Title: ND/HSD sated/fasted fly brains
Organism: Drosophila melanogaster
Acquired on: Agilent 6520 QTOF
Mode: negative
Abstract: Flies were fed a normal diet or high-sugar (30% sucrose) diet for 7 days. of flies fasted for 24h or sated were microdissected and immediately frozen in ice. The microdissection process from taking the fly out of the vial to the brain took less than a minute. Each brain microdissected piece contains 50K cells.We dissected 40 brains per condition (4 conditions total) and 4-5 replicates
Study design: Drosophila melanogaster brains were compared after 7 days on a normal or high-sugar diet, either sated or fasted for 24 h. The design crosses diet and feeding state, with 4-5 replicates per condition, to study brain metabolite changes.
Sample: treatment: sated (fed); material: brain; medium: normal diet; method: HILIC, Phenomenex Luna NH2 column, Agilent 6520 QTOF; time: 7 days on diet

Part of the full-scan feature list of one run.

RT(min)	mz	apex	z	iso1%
9.27	400.098	8.3e2	-	-
9.27	522.178	7.5e2	-	-
9.29	281.247	1.5e3	-	-
9.29	177.034	7.1e2	-	-
9.31	772.516	2.2e3	1	69
9.31	295.996	1.6e3	-	-
9.31	985.548	1.1e3	1	64
9.31	361.138	1.0e3	-	-
9.31	986.546	7.8e2	-	-
9.31	134.058	7.7e2	-	-
9.31	684.229	7.0e2	-	-
9.32	276.051	1.2e3	-	-
9.32	278.039	1.0e3	-	-
9.34	820.450	2.2e3	-	-
9.34	392.135	1.8e3	-	-
9.34	235.178	9.9e2	-	-
9.34	181.189	7.7e2	-	-
9.34	1001.522	6.9e2	1	66
9.36	695.461	1.9e3	1	49
9.36	770.497	1.8e3	1	50
9.36	819.439	1.2e3	-	-
9.36	193.053	1.2e3	-	-
9.36	292.165	8.0e2	-	-
9.36	586.177	7.4e2	-	-
9.39	421.075	1.8e3	1	27
9.39	176.043	1.6e3	-	-
9.39	821.453	1.0e3	-	-
9.39	840.446	9.7e2	-	-
9.39	999.510	7.5e2	1	86
9.41	238.022	2.0e3	-	-
9.41	983.535	1.4e3	1	54
9.41	838.436	8.8e2	-	-
9.41	997.016	7.9e2	-	-
9.41	177.038	7.6e2	-	-
9.42	280.023	2.0e3	1	19
9.42	768.483	1.1e3	-	-
9.42	149.983	8.4e2	-	-
9.42	400.094	8.4e2	-	-
9.42	671.457	6.8e2	-	-
9.44	691.432	1.2e3	-	-
